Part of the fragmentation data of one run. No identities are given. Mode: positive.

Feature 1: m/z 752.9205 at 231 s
215.1387:56 216.1421:16 316.1847:10 453.2424:25 514.2861:13 515.2834:8 540.2833:11 625.3629:12 635.3501:27 636.3394:16 637.3373:9 638.3502:16 653.3586:100 654.3646:33 655.3594:9 749.9075:8 750.7292:10 751.4100:12

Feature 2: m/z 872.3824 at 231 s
279.1322:14 776.3965:8 843.1157:7 843.6274:16 843.8644:15 844.6115:7 854.8536:7 869.3776:12 869.6250:20 869.8717:40 869.9819:7 870.0436:7 870.1263:28 870.3759:35 870.4695:11 870.6198:28 870.8716:8 872.3807:100

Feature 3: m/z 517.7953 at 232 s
84.0832:20 102.0568:26 120.0835:64 121.0892:10 129.1053:17 173.1286:100 201.0878:79 201.1232:63 219.0976:22 242.1482:13 277.1168:14 279.1671:11 300.1906:11 341.2199:11 389.2215:11 394.7489:12 412.2824:12 499.3209:12

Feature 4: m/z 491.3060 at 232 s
86.1009:42 102.0584:17 155.0816:33 203.1395:90 215.1388:19 244.0912:21 256.1267:28 263.1341:17 284.1228:100 285.1207:14 297.2060:20 366.2450:20 383.2709:55 390.2369:27 397.2130:16 468.3616:54 469.3603:15 486.2509:40

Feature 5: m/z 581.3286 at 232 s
129.1053:17 132.1015:7 186.1258:7 199.1819:6 226.1180:16 229.1541:10 233.1478:18 398.2734:9 412.2914:5 511.3550:7 515.2188:9 517.3350:11 537.9680:6 548.2809:10 556.7884:8 569.9792:5 575.6490:8 581.3279:100

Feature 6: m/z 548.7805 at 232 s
136.0776:37 183.1459:10 215.1375:10 229.1543:16 235.1445:59 236.1468:14 256.1460:12 263.1361:23 268.1638:11 282.1810:10 284.1394:19 381.2466:13 408.7048:16 417.7127:100 418.2152:36 433.2417:9 450.2419:8 546.3184:16

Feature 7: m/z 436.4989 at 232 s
84.0501:14 120.0792:16 129.1034:53 184.1070:15 186.1233:24 209.0930:17 215.1421:16 226.1207:33 229.1486:13 233.1515:31 243.1446:16 271.1476:33 314.1899:31 339.1998:15 356.2302:19 369.1472:24 386.1765:100 387.1778:15

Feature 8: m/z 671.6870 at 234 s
120.0805:5 129.1022:4 159.0921:4 212.1400:5 263.1381:100 264.1416:9 313.1512:4 323.1735:7 357.1767:5 431.2115:7 457.2593:13 458.2567:4 585.2990:6 586.3046:5 616.3225:5 669.3297:6 669.4101:5 669.7006:4

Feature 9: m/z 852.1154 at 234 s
279.1418:8 667.3213:7 702.8958:11 703.3656:8 731.8626:8 805.9866:8 826.1360:8 831.2550:9 842.4402:8 843.3596:8 844.8342:9 848.3855:9 848.9620:14 849.1298:9 849.9600:13 850.3963:7 850.4744:9 852.1123:100

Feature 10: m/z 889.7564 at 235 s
244.1282:100 245.1320:36 372.1857:13 389.1792:11 429.1981:11 565.2947:15 615.2831:12 632.3019:20 823.8914:18 857.4159:36 858.4037:14 886.3657:23 886.4479:20 886.9897:13 887.3793:20 887.5179:11 888.1955:12 889.7697:13

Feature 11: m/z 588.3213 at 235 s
120.0820:49 199.1796:24 215.1421:13 227.1736:23 229.1163:13 231.0966:17 233.1652:100 244.0912:15 245.1860:19 261.1574:56 262.1612:13 344.1441:20 460.2511:22 491.2211:12 529.7734:22 573.3347:32 580.3193:14 588.3225:36

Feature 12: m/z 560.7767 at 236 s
120.0839:19 159.0927:31 173.1293:37 201.1224:100 202.1266:19 223.1090:67 229.1176:44 245.1846:34 251.1025:46 298.1366:73 316.1470:52 380.1431:76 381.1516:19 398.1648:60 399.1683:21 411.2202:57 429.2325:27 497.2368:27

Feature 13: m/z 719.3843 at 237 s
169.0989:8 263.1401:33 263.1689:7 264.1407:9 286.1745:100 287.1777:10 343.1593:21 355.1580:7 359.1677:7 387.2253:8 428.2474:20 456.2455:27 546.2485:8 576.8178:7 603.3130:8 607.3576:9 616.8203:8 719.3860:39

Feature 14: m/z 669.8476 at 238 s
120.0825:41 166.0861:37 215.1366:13 227.0990:18 263.1382:100 264.1429:26 296.0657:14 313.1559:62 314.1575:15 329.1420:22 457.2745:15 539.2462:28 540.2481:12 573.8033:21 587.3035:15 640.2874:13 667.3797:14 669.8464:58

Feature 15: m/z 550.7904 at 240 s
136.0781:19 183.1466:29 211.1405:16 217.1354:29 227.0995:9 229.1560:9 230.1121:100 231.1164:14 235.1419:35 252.1301:14 268.1644:11 316.1629:9 322.1717:15 326.2037:21 337.2178:36 365.2161:31 439.2886:52 440.2916:13

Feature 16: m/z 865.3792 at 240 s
520.1474:15 712.2360:13 854.4261:13 858.3560:17 860.2011:14 860.6192:24 860.8698:52 861.1288:100 861.3796:90 861.6242:23 862.1246:33 862.1991:24 862.3945:27 862.8958:26 863.1084:25 863.3845:14 863.4384:34 865.3904:38

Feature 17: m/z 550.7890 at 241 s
120.0813:15 136.0773:25 166.0854:17 183.1532:13 211.1444:24 217.1270:17 230.1126:100 231.1170:15 235.1414:32 263.1408:13 297.1512:25 325.1469:26 326.2043:16 337.2177:37 365.2139:28 439.2872:36 453.2491:11 484.2870:12

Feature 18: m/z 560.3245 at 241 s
120.0829:18 173.1295:13 183.1139:11 185.1315:16 217.1326:13 229.1192:16 230.1119:14 263.1386:14 314.1722:14 316.1279:13 316.1535:13 344.1902:12 386.6872:10 401.2340:11 464.7128:15 473.7169:13 509.2362:30 558.7717:100

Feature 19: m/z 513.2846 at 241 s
129.1006:25 143.1158:23 171.1142:66 187.1426:39 215.1388:52 227.1102:22 233.1519:78 245.1147:39 267.1133:27 268.1635:23 284.1935:100 326.1720:21 328.2186:47 346.2310:59 353.2519:26 367.2319:29 385.2387:43 498.3338:30

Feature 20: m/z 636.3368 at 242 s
120.0819:11 136.0757:15 166.0543:98 171.1504:15 201.1231:13 227.1021:11 235.1412:11 265.1215:52 455.2718:12 473.2029:10 491.2135:100 492.2303:15 537.2819:15 537.7624:16 583.3210:57 584.3239:15 601.2546:11 619.2801:11

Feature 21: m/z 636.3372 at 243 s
132.1037:8 166.0526:71 166.0831:11 171.1511:10 199.1423:23 227.1022:13 245.1258:11 265.1188:43 340.6846:8 455.2624:16 491.2150:100 492.2224:17 493.2135:15 505.2740:15 537.2683:14 583.3177:40 584.3250:14 619.2715:9

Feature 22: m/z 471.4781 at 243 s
86.0987:15 102.0597:16 110.0736:7 129.1054:12 132.1031:11 136.0768:100 215.1171:8 229.1158:9 235.1430:32 236.1457:13 241.0902:9 243.1332:8 245.1904:8 349.6606:8 356.2315:8 358.1652:8 382.1385:11 462.6958:10

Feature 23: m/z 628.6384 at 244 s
86.1011:21 129.1037:28 132.1040:48 136.0753:58 150.0613:27 159.0874:19 166.0896:28 215.1389:21 235.1441:100 263.1387:41 277.1163:24 397.2821:21 429.2653:26 430.2791:20 475.2193:19 546.9103:19 580.3386:20 628.6341:53

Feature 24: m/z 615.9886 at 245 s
86.0991:35 129.1056:83 132.1030:64 136.0779:51 225.1183:29 235.1442:100 242.1811:29 243.1319:92 245.1894:42 249.1249:32 260.1959:70 263.1390:47 277.1182:30 328.2195:25 356.2150:73 373.2797:38 392.1789:35 521.2253:32

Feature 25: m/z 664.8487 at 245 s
132.1057:22 169.1329:18 175.1119:35 215.1320:16 245.0729:36 276.1335:30 322.1427:71 323.1557:23 421.2144:26 473.2032:24 504.2751:32 554.3347:17 555.3294:20 577.7938:23 583.3251:25 583.8236:20 647.2996:100 648.3024:29

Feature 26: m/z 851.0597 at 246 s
132.1023:34 227.1013:21 239.1150:18 245.1854:71 246.1854:20 315.1693:22 340.1804:27 471.2807:100 534.2958:21 639.3632:20 640.3794:18 807.3539:24 847.6132:16 848.4518:18 848.9529:31 849.1069:17 849.4592:43 851.0551:78

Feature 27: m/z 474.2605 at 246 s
86.1005:53 129.1050:37 130.0880:33 136.0779:70 156.0755:18 200.1383:26 201.1217:19 211.1447:19 217.1358:20 229.1171:18 249.1586:18 251.1038:25 253.1641:100 270.1878:24 278.1519:71 385.2185:21 400.2071:17 426.3176:28

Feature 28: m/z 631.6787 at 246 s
87.1020:3 129.1040:6 147.1130:6 173.1317:5 201.1208:7 214.1174:6 215.1394:6 253.1694:5 278.1509:17 286.1403:4 297.2026:5 373.1812:4 475.2182:4 498.3018:8 554.3029:4 626.3401:5 629.3260:4 631.6772:100

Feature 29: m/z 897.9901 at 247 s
215.1431:11 217.1162:9 407.2301:8 501.2703:7 514.2834:8 719.8766:7 731.8690:10 733.0666:7 776.8932:7 832.4402:13 875.1332:7 893.9995:7 894.3772:11 895.2084:7 895.3875:7 895.6139:12 895.8187:9 897.9909:100

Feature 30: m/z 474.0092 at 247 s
86.1017:50 112.0906:25 119.0502:22 120.0820:34 130.0886:24 136.0780:100 147.1144:52 169.1344:21 235.1092:21 251.1008:20 253.1627:68 270.1894:21 278.1550:53 279.1529:19 385.2295:19 391.2337:27 401.1938:30 426.3170:23

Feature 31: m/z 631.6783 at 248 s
120.0810:11 129.1059:7 136.0762:7 147.1154:11 159.1039:10 173.1289:17 215.1346:11 246.0868:7 259.1029:6 278.1539:13 391.2486:6 455.2426:8 583.3065:11 585.0221:6 599.4527:6 627.3320:6 630.1092:6 631.6785:100

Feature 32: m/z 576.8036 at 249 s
120.0818:49 121.0878:9 219.1488:100 220.1517:8 230.0772:5 242.1451:5 247.1431:45 276.1357:10 329.1412:6 343.1588:8 361.1822:5 362.2050:13 407.2257:7 417.2447:12 476.2054:13 564.3128:38 565.3101:13 576.8010:44

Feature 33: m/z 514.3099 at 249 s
118.0888:37 129.1038:53 171.1152:18 186.1647:19 187.0656:20 201.1248:28 211.1387:21 213.1586:27 215.1393:19 227.1010:20 227.1835:19 270.1817:28 284.1951:100 285.1977:31 326.1675:18 341.2500:19 436.3303:30 454.3372:77

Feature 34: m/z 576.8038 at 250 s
120.0827:100 121.0869:12 165.1047:14 219.1488:88 220.1515:12 242.1508:27 243.1349:18 247.1445:26 260.1596:31 276.1341:55 300.1556:11 318.1794:15 362.2037:15 407.2259:14 417.2426:11 476.2087:14 564.3113:32 576.8052:27

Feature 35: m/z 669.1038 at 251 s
86.1004:13 120.0677:15 143.1190:100 147.0775:20 171.1133:56 175.0710:17 199.1853:20 217.1172:63 218.1204:16 245.0758:13 270.1454:34 288.1541:34 401.2298:14 436.2580:13 443.2478:12 497.2731:14 611.4199:34 667.3725:12

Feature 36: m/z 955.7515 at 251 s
116.0731:27 318.1433:21 430.2374:23 458.2352:57 473.2370:14 614.3341:42 632.3394:24 729.3948:100 730.3954:21 733.3647:14 741.8627:16 742.3693:15 845.6862:20 876.4587:19 877.4767:15 891.4808:14 953.4519:15 955.7429:21

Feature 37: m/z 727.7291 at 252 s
86.0997:6 187.1441:100 188.1471:8 215.1384:44 216.1416:6 263.1326:4 325.1842:4 330.1629:11 377.1466:8 436.7713:4 563.2764:4 626.3039:13 626.8062:11 627.3075:6 721.3912:6 725.3754:5 725.8717:4 727.7288:30

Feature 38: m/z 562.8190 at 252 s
118.0891:19 159.0930:42 171.1496:77 199.1073:66 199.1405:21 215.1411:14 227.1045:52 229.1151:20 292.1649:14 326.1684:31 335.1398:22 342.1775:18 344.1799:100 345.1796:28 352.1616:24 405.2148:13 455.2633:32 555.3268:21

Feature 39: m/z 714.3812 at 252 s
171.1517:17 175.1085:20 227.1047:14 322.1449:33 405.2126:13 421.2123:10 473.2086:18 528.2697:20 583.3270:28 583.8107:14 615.3087:22 615.8087:13 627.8306:10 647.3025:100 648.3047:36 649.3043:12 654.4001:12 714.3785:13

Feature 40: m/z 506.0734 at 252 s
129.1043:41 145.1016:11 171.1210:13 173.0921:12 185.0929:20 187.1451:100 188.1470:12 199.1798:16 215.1389:35 226.1564:16 240.1318:12 268.1287:22 270.1448:20 284.2033:15 369.2086:21 371.2295:13 389.2399:14 495.3260:14

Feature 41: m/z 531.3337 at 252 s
136.0795:10 157.0986:15 171.1141:10 173.0933:12 181.0980:12 185.0931:17 187.1442:100 188.1530:14 215.1384:23 226.1572:9 227.1746:11 240.1313:14 250.1148:14 268.1308:14 270.1400:10 272.1559:14 382.2463:11 482.2580:9

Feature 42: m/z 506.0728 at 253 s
86.1005:10 129.1035:50 171.1139:10 185.0919:11 187.1441:100 188.1472:13 199.1779:13 215.1403:27 226.1545:15 240.1346:17 252.1307:10 260.1989:21 270.1384:11 284.1989:10 286.1352:11 302.1615:10 369.2205:14 497.3213:11

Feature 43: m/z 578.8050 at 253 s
120.0843:22 133.0316:23 150.0613:93 169.1327:25 197.1295:22 199.1067:35 227.1016:100 249.1249:36 294.1815:19 326.1702:32 342.1762:19 454.7458:35 455.2563:27 475.2205:43 486.2645:21 554.3303:35 555.3328:21 576.3127:23

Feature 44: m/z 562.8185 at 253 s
102.0611:26 120.0846:25 136.0787:27 171.1536:31 199.1091:67 199.1424:44 227.1012:89 230.1214:27 235.1088:26 247.1230:26 254.1546:31 316.1270:57 326.1631:35 344.1768:100 345.1794:25 387.2080:31 455.2630:30 486.2668:26

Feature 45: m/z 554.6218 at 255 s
86.1003:15 120.0828:24 129.1038:15 165.1037:29 201.1204:20 202.0827:21 230.0761:49 231.0826:15 276.1337:100 279.1702:20 281.1075:13 343.1617:32 389.2132:24 446.2705:18 517.2968:15 518.3129:15 522.2928:17 522.8253:13

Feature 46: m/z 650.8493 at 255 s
173.1301:14 201.1213:11 215.1381:12 228.1320:21 230.1143:100 231.1139:9 263.1339:14 300.1913:46 301.1977:20 341.2166:31 408.1905:11 511.7437:11 560.2977:10 594.3190:21 595.3110:13 609.3369:11 648.3035:10 648.3449:10

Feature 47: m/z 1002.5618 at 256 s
373.1829:19 428.2508:14 486.2659:23 517.3017:20 543.3070:8 630.3815:9 669.3303:23 687.3458:23 764.4109:8 782.4199:54 783.4188:20 800.4258:38 801.4300:11 816.4604:14 895.5141:8 913.5193:27 914.5188:15 1002.5617:100

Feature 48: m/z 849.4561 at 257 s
187.1497:12 244.1394:12 245.1821:11 259.1978:13 413.2355:35 500.2719:13 555.8225:15 669.8118:13 670.3278:22 782.9033:34 783.9121:13 807.9824:32 816.4846:15 831.7833:18 843.8752:12 846.4407:11 847.2028:14 849.4588:100

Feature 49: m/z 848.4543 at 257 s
120.0899:6 129.1033:8 245.1828:19 259.1984:13 415.2175:7 490.2370:7 670.3298:13 710.3215:7 718.3472:7 726.3514:18 726.8624:9 737.4545:9 782.9055:18 783.4177:12 783.9101:13 808.0079:15 840.4858:6 848.4536:100

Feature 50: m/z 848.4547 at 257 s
86.1031:7 227.1777:10 229.1525:6 245.1840:27 358.2678:9 413.2376:7 641.2932:6 669.8210:29 670.3188:15 712.3762:6 726.3672:23 726.8657:25 727.3599:6 782.9039:12 783.4083:27 783.9060:13 808.0047:7 848.4536:100

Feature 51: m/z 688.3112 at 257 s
104.0557:12 129.0641:12 159.0921:100 160.0943:11 212.1001:17 215.1413:8 240.0967:49 270.1193:8 290.1312:36 295.1342:12 301.1493:33 302.1503:9 318.1244:8 318.1805:26 319.1269:11 371.1397:26 529.2206:11 557.2188:24

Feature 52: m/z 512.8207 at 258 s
84.0490:11 86.0999:15 116.0736:22 129.1034:20 201.1254:100 203.1388:15 226.1290:14 228.1655:16 229.1207:14 242.1503:21 327.1846:11 359.2286:11 440.3223:15 441.3304:17 471.7173:11 495.2121:11 509.2585:11 511.2588:15

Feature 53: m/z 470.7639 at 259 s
116.0771:31 173.1325:55 185.1007:34 197.1301:100 212.1390:32 227.1706:41 237.1349:50 254.1584:96 270.1343:30 294.1465:37 311.1650:47 312.1566:41 336.0948:30 379.2306:75 384.2007:87 385.1997:36 419.2405:66 454.2759:38

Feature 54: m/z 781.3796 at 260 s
120.0825:20 233.1629:12 245.1303:11 259.0904:43 263.1409:13 360.1504:22 377.2177:11 388.1494:29 406.1584:100 407.1556:27 408.1677:11 473.2320:11 491.2450:16 519.2430:23 520.2451:12 622.2955:14 627.3039:11 650.2802:18

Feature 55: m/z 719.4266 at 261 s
229.1536:16 246.0914:19 247.1202:17 358.2158:18 359.1743:90 360.1760:18 440.2878:20 458.2387:23 471.2933:24 472.2554:72 473.2561:17 554.3038:20 571.3274:100 572.3285:25 573.3250:17 717.4127:22 717.7461:26 719.4232:42

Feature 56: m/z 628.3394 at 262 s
150.0599:64 171.1483:34 199.1440:49 227.1032:69 249.1252:68 250.1268:14 326.1699:26 340.6861:19 405.2082:38 405.7162:18 454.7435:27 455.2622:27 475.2201:100 476.2274:19 529.2750:13 583.3201:89 584.3260:50 603.2893:14

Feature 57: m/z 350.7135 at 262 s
86.1002:16 106.0686:46 114.0392:34 118.0876:11 146.0605:13 156.1034:9 160.0441:100 162.0409:12 163.0866:10 173.0723:13 189.0739:17 201.0621:16 201.1223:72 229.1170:44 242.1535:13 305.0994:10 333.0857:16 342.2003:21

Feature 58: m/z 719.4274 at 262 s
200.1371:9 246.0898:52 331.1759:9 341.2213:17 345.1592:14 359.1753:100 360.1754:26 440.2834:15 444.2570:19 455.2285:9 458.2355:13 472.2597:72 473.2621:35 543.3289:19 554.2957:25 571.3228:100 572.3282:33 719.4239:32

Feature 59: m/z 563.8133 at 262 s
129.1046:23 173.1268:28 197.1322:26 201.1220:20 254.1575:23 284.1647:25 295.1452:24 302.1640:36 312.1541:100 351.6982:60 352.1960:21 373.2339:23 379.2333:47 397.2403:37 401.2289:24 407.2319:49 408.2365:23 425.2322:29

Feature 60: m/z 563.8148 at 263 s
86.1002:67 110.0741:25 118.0872:29 173.1304:40 185.0976:23 197.1273:49 225.1213:27 255.1622:27 294.1502:38 302.1673:61 312.1552:100 351.7007:58 379.2393:32 397.2456:51 407.2193:56 408.2272:41 425.2393:31 557.3138:24

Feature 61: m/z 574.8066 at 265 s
111.0840:12 129.1012:16 132.1012:10 243.1301:16 323.1361:9 341.2584:16 387.2642:10 408.2475:10 419.8967:13 430.2383:12 449.2477:12 494.7862:12 525.2700:18 525.7842:11 531.2811:10 540.7642:9 546.1740:11 574.8066:100

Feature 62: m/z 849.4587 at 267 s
249.1240:16 311.1697:11 337.3264:10 408.1958:14 480.9047:15 574.2838:47 575.2811:11 601.8161:11 602.9025:13 725.4055:14 767.3636:14 807.9990:15 816.4414:10 816.4831:14 819.1808:12 844.8550:11 847.9056:10 849.4595:100

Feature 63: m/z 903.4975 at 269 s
185.1618:10 342.2087:15 431.3112:11 441.2773:14 475.2499:10 477.2735:26 478.2739:18 560.3347:13 588.3364:12 589.3525:12 634.3738:11 638.8790:10 732.8809:11 770.9369:12 841.5512:9 893.9807:10 900.5652:10 903.4962:100

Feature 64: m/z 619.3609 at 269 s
86.1006:36 171.1526:23 199.1436:54 227.1202:23 229.1115:26 231.1655:52 342.2029:26 405.2169:33 437.1963:27 454.7459:32 455.2633:32 457.2545:27 458.2645:25 540.0082:27 568.1790:28 583.3214:100 584.3325:42 585.3253:39

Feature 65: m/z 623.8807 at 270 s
86.1020:4 120.0829:5 143.1218:4 187.1441:32 188.1447:4 214.1627:4 215.1393:7 252.1348:4 302.1726:4 325.6985:3 357.1787:4 370.2128:3 434.0458:3 456.2440:4 475.9852:3 489.2674:3 548.3400:5 622.0266:100

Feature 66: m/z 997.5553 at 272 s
126.0588:10 216.1395:6 323.0721:8 366.1376:8 618.2576:6 739.4677:7 792.6851:9 816.3559:6 881.9213:7 891.7860:8 903.5970:8 922.6855:9 982.6637:8 987.1471:7 993.8295:7 994.5017:6 995.9534:9 997.5482:100

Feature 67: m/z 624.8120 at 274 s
136.0761:3 181.0987:3 185.1651:6 187.1447:5 213.1603:5 243.1357:4 247.1127:20 267.1250:3 328.1864:4 337.1024:3 435.1927:4 441.1662:3 441.2807:3 558.8305:3 588.3293:4 620.5884:3 622.0249:100 623.0391:13

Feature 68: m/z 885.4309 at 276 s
435.1882:11 448.2172:9 449.2115:9 600.8096:8 728.2882:8 769.8719:10 771.8463:9 775.0736:10 796.8996:11 797.8928:9 818.9027:9 830.3964:9 832.3938:18 859.0766:8 881.8062:8 882.4952:9 883.4497:14 885.4268:100

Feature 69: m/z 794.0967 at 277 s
136.0779:42 215.1388:23 407.7364:100 408.2365:22 489.2677:21 489.7663:37 588.7912:22 589.2968:35 622.8380:21 645.3398:39 645.8469:30 692.8836:23 701.8799:66 702.3752:47 702.8896:28 783.4062:38 783.9080:34 784.4088:31

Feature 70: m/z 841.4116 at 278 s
202.0832:10 215.1374:8 229.1564:10 258.1080:10 276.1172:16 347.1562:9 349.1544:14 448.2158:11 562.2802:9 668.3195:10 704.3488:8 714.6720:8 741.3721:13 790.3835:9 796.8937:23 797.3860:8 838.9923:9 841.4082:100

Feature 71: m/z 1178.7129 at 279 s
204.0798:7 274.0917:7 310.1689:7 341.2182:8 440.2800:8 537.3416:8 715.8648:7 737.4497:27 738.5225:8 739.4374:38 740.4200:13 821.4249:7 824.3688:7 903.6342:8 940.7274:7 1174.2693:7 1175.2738:8 1178.7068:100

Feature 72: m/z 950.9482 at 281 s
199.0874:8 203.1362:11 209.1178:9 560.8472:10 727.6615:10 742.3586:9 763.7035:8 769.3757:11 862.3933:11 862.8846:9 878.7324:10 889.3923:10 899.4073:8 948.0376:13 948.4521:12 948.5800:12 948.8979:12 950.9504:100

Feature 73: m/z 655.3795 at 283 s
212.1026:47 227.1748:15 246.0904:35 325.1853:23 359.1736:72 425.2372:16 440.2865:30 442.2652:100 443.2672:28 444.2610:13 458.2436:35 472.2589:79 473.2626:15 509.2708:21 543.3310:19 571.3260:85 572.3197:14 622.3531:26

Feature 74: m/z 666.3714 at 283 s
104.0565:21 246.0923:100 247.0948:15 359.1727:58 421.4420:15 423.2598:14 440.2911:17 442.2596:31 458.2459:18 472.2578:32 473.2663:31 571.3243:55 572.3284:16 594.3320:17 606.9256:14 622.0252:15 664.3668:15 666.3647:69

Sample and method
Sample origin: Homo sapiens
MS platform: maXis
Sample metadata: extract: ethyl acetate and methanol; clinical group: cystic fibrosis; method: Bruker maXis Impact II, C18 reversed-phase LC-MS/MS; material: sputum
Study: Longitudinal CF Sputum Samples
Repository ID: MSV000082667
